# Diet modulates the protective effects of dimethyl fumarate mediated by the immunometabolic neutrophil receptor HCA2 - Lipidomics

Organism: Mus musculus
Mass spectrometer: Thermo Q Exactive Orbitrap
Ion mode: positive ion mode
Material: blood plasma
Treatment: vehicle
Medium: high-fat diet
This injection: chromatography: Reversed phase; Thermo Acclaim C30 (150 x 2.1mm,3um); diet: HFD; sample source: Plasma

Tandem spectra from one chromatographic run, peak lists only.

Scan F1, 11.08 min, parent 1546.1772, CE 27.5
184.0739; 999

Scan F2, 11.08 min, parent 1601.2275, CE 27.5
184.0739; 999 / 185.0775; 152
186.0784; 62

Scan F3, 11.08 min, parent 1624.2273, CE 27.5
184.0740; 999 / 185.0769; 85

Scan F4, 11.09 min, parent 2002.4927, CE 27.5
184.0739; 999 / 625.5180; 282
626.5227; 233 / 146.9822; 209
749.5111; 174 / 808.5858; 170
750.5141; 114 / 809.5903; 113
810.5982; 108 / 649.5168; 80
627.5305; 76 / 650.5194; 76
198.0906; 72 / 603.5416; 61
185.0775; 54 / 651.5339; 54
833.5800; 52 / 1203.9680; 46
832.5845; 44

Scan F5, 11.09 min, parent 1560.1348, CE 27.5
184.0741; 999 / 1531.5784; 169
737.8750; 147 / 778.3408; 140
185.0764; 133 / 419.0710; 125
274.0264; 121 / 601.0071; 120
245.8736; 120 / 219.4222; 101
132.5529; 74

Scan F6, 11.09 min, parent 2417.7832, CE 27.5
808.5818; 999 / 184.0738; 902
568.7292; 797 / 448.1617; 772
177.9463; 526

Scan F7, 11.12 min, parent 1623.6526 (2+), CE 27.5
603.5379; 999 / 2276.1665; 820
786.6040; 815 / 787.6116; 752
294.1743; 624 / 366.8654; 590
298.1801; 505

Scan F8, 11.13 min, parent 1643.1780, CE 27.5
855.8830; 999 / 844.3171; 729
546.7441; 683 / 310.3622; 605
121.5526; 499 / 239.7271; 497
171.2095; 462

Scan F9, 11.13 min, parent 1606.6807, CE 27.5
184.0741; 999 / 625.5187; 230
146.9823; 199 / 1594.8612; 176
749.5126; 173 / 808.5894; 150
864.8127; 127 / 1545.7916; 127
508.8684; 112 / 470.3064; 100
382.6006; 95 / 256.7078; 83
203.0133; 69 / 125.8347; 64
162.3171; 63 / 159.2178; 58

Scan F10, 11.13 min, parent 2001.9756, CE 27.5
184.0740; 999 / 625.5194; 776
146.9820; 501 / 626.5242; 495
749.5139; 359 / 750.5163; 322
808.5857; 280 / 649.5214; 215
809.5936; 196 / 1720.5439; 174
603.5362; 170 / 627.5284; 158
847.9645; 134 / 604.5422; 132
427.6168; 115 / 733.7047; 114
368.1026; 107 / 266.7769; 103
215.3010; 90 / 198.0882; 89

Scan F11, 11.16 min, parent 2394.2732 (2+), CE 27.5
808.5841; 999 / 625.5189; 582
809.5898; 528 / 749.5113; 507
750.5157; 302 / 626.5204; 286
832.5837; 174 / 810.5938; 153
649.5131; 126 / 773.5149; 110
603.5361; 109 / 834.6018; 95
833.5940; 81 / 1595.1805; 79
604.5432; 74 / 650.5204; 73
774.5186; 58 / 1594.1576; 52
4701.2744; 45 / 1596.1323; 45
627.5299; 40

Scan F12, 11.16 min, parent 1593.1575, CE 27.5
625.5216; 999 / 184.0735; 855
808.5894; 588 / 603.5371; 475
1510.3844; 403 / 146.9819; 344
1467.4874; 317 / 473.8481; 275
517.2513; 252 / 259.6224; 227
153.3443; 210 / 141.0763; 191
128.0310; 174 / 154.7076; 170
121.2660; 169 / 143.0202; 165

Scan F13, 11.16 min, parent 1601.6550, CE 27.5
184.0739; 999 / 185.0778; 165
186.0781; 56 / 198.0890; 50
502.3327; 40

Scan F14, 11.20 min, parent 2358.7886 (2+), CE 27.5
786.6031; 999 / 1572.1993; 261
787.6064; 237 / 1573.2023; 162
800.6153; 62

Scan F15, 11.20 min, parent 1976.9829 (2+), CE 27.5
808.5850; 999 / 625.5185; 579
749.5118; 542 / 786.6038; 458
809.5879; 337 / 626.5225; 183
750.5150; 144 / 787.6068; 141
603.5363; 119 / 1594.1841; 82
1572.1946; 69 / 1595.1842; 64
800.6183; 59 / 1573.2017; 51
810.6048; 43

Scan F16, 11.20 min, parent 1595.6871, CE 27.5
184.0740; 999 / 625.5189; 714
146.9823; 576 / 626.5220; 534
749.5123; 377 / 808.5848; 318
809.5886; 277 / 750.5154; 271
603.5372; 202 / 604.5399; 142
198.0895; 94 / 810.5948; 54
627.5269; 43

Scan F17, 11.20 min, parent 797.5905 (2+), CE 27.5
184.0740; 999 / 185.0772; 117
628.5445; 87 / 341.3055; 45

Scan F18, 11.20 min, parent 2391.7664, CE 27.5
184.0738; 999 / 625.5169; 463
808.5900; 348 / 749.5164; 341
603.5432; 164 / 626.5264; 159
649.5231; 158 / 809.5860; 151
506.3649; 143 / 1805.8718; 119
952.9332; 112 / 645.1128; 99
507.3626; 88 / 252.5414; 77
183.3962; 69

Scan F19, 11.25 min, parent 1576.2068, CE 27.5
184.0740; 999 / 185.0775; 196
186.0783; 90

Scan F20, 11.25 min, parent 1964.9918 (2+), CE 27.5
786.6032; 999 / 787.6075; 307
1572.2013; 223 / 1573.2047; 147
800.6238; 47

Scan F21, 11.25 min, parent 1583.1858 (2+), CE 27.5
808.5842; 999 / 625.5184; 881
749.5114; 692 / 809.5876; 507
786.6028; 433 / 626.5215; 353
750.5157; 308 / 787.6054; 230
603.5349; 201 / 502.3291; 180
810.5944; 101 / 506.3614; 86
604.5381; 79 / 800.6201; 52
1595.1765; 51 / 1572.1959; 43
1190.8865; 43 / 1573.2183; 40

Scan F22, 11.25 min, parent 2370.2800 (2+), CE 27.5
808.5852; 999 / 749.5117; 497
625.5181; 485 / 786.6033; 419
809.5888; 389 / 750.5167; 169
626.5221; 158 / 787.6049; 144
1594.1705; 135 / 1595.1857; 113
1572.2073; 106 / 603.5357; 89
1573.1949; 66 / 800.6161; 56
810.6005; 51 / 1596.1750; 45

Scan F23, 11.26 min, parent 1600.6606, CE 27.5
184.0739; 999 / 185.0775; 130
502.3313; 49 / 186.0779; 46
124.9998; 42 / 198.0894; 40

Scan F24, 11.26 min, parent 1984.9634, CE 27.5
184.0739; 999 / 502.3302; 630
506.3621; 598 / 603.5411; 335
198.0898; 290 / 1198.8713; 262
824.5583; 238 / 806.0842; 195
805.5791; 185 / 503.3369; 177
604.5465; 154 / 1488.5133; 140
674.6632; 132 / 765.4917; 119
317.4799; 114 / 594.9562; 109
305.3766; 102 / 235.8084; 100
202.0924; 83 / 216.3905; 75

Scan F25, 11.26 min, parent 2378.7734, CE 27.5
184.0739; 999 / 625.5226; 346
808.5858; 339 / 502.3316; 334
198.0895; 275 / 749.5058; 253
506.3628; 203 / 603.5411; 167
805.5807; 135 / 604.5421; 118
1199.3679; 112 / 806.0765; 109
824.5486; 104 / 750.5178; 98
2236.3459; 94 / 1198.8748; 93
809.5874; 87 / 786.6006; 84
1073.5361; 84 / 503.3323; 79
2025.7970; 78 / 1430.0420; 71
626.5281; 66 / 685.6796; 65
1198.3792; 65 / 422.5153; 52
201.2704; 48 / 188.1250; 46

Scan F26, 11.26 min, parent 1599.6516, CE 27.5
184.0740; 999 / 185.0776; 112

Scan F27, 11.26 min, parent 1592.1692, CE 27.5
184.0739; 999 / 502.3286; 519
506.3649; 519 / 198.0895; 365
1317.6956; 297 / 1058.2485; 297
824.5429; 272 / 620.8270; 241
247.4469; 197 / 155.3972; 160
144.2047; 159 / 146.6183; 153
144.8951; 143 / 130.5969; 142
118.3235; 128 / 116.5059; 116

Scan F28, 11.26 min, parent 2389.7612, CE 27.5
625.5182; 999 / 808.5826; 741
184.0737; 733 / 749.5141; 637
626.5219; 399 / 809.5906; 346
603.5372; 293 / 750.5153; 216
198.0885; 172 / 1950.5996; 130
861.8943; 123 / 398.2427; 116
608.2675; 101 / 386.0789; 101
302.0571; 78 / 168.5250; 70

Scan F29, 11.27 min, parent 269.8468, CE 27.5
225.4692; 999 / 74.4199; 821
151.4325; 818 / 141.4018; 780
122.6701; 765 / 82.5124; 742
111.6362; 716 / 62.3113; 687
50.2640; 664 / 51.6515; 603

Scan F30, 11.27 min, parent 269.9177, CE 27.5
262.8913; 999 / 198.6048; 967
87.7381; 922 / 221.6975; 859
61.3826; 841 / 55.6801; 754

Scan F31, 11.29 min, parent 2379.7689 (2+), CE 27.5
808.5852; 999 / 625.5186; 530
749.5120; 505 / 809.5881; 246
750.5148; 135 / 626.5223; 127
603.5369; 107 / 1594.1798; 105
1595.1907; 50 / 800.6165; 43

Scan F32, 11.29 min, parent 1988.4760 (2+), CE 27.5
808.5852; 999 / 625.5189; 739
749.5117; 644 / 809.5884; 447
626.5218; 287 / 750.5144; 245
603.5366; 162 / 810.5911; 90
604.5413; 63 / 1594.1787; 61
1595.1849; 57 / 800.6194; 43
627.5245; 41

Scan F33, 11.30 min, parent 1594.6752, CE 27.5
625.5187; 999 / 146.9823; 519
749.5118; 500 / 808.5850; 472
603.5364; 264 / 626.5225; 131
750.5154; 72 / 809.5869; 69
198.0898; 59 / 465.2391; 43
184.0740; 41

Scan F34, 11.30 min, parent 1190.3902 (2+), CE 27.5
184.0740; 999 / 625.5195; 293
808.5847; 264 / 749.5127; 193
786.6016; 117 / 626.5247; 98
603.5413; 97 / 750.5132; 84
809.5870; 74 / 185.0767; 49
787.6038; 48 / 1570.8539; 47
915.8420; 42

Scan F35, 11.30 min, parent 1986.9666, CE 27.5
625.5185; 999 / 808.5833; 739
749.5124; 606 / 146.9822; 339
603.5367; 297 / 198.0897; 117
184.0738; 112 / 626.5233; 104
809.5931; 88 / 750.5164; 70
465.2406; 52 / 625.6200; 42

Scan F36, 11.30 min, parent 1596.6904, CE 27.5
184.0740; 999 / 146.9823; 127
626.5223; 121 / 625.5191; 118
750.5153; 64 / 809.5886; 62
749.5119; 57 / 627.5250; 54
810.5954; 49 / 808.5835; 48

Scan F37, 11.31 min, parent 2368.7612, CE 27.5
184.0740; 999 / 625.5192; 496
808.5861; 478 / 749.5126; 349
626.5239; 180 / 603.5422; 168
750.5221; 156 / 198.0889; 123
809.5958; 113 / 507.2234; 84
786.6099; 82 / 627.5302; 82
1599.4625; 79 / 838.5350; 72
507.1577; 58 / 619.8267; 57
604.5462; 54 / 328.4889; 48
420.4221; 45 / 308.8321; 45
301.6446; 43 / 278.7238; 41

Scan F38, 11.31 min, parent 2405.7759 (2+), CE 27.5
808.5854; 999 / 625.5179; 620
749.5122; 620 / 809.5893; 490
626.5214; 265 / 750.5118; 241
649.5189; 203 / 603.5361; 125
773.5137; 109 / 810.5953; 98
627.5215; 87 / 774.5126; 80
604.5408; 78 / 832.5891; 69
751.5225; 66 / 403.5472; 55
449.5880; 53 / 374.9290; 48

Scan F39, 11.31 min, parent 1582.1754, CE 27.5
184.0739; 999 / 625.5175; 248
146.9816; 169 / 749.5102; 127
185.0773; 82 / 626.5189; 77
808.5883; 76 / 726.4421; 72
603.5363; 72 / 1322.2913; 69
1321.1185; 69 / 992.2186; 67
1063.5271; 66 / 403.3446; 64
408.7026; 59 / 259.8252; 47
159.4057; 45 / 125.0003; 44

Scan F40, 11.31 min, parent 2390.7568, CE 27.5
625.5210; 999 / 808.5837; 892
184.0738; 805 / 749.5141; 516
626.5239; 432 / 809.5914; 321
750.5165; 314 / 198.0897; 197
603.5390; 195 / 649.5206; 186
2111.0549; 169 / 502.3336; 151
592.2980; 134 / 631.4626; 132
1031.1235; 131 / 684.8931; 127
203.6063; 86 / 170.5993; 76
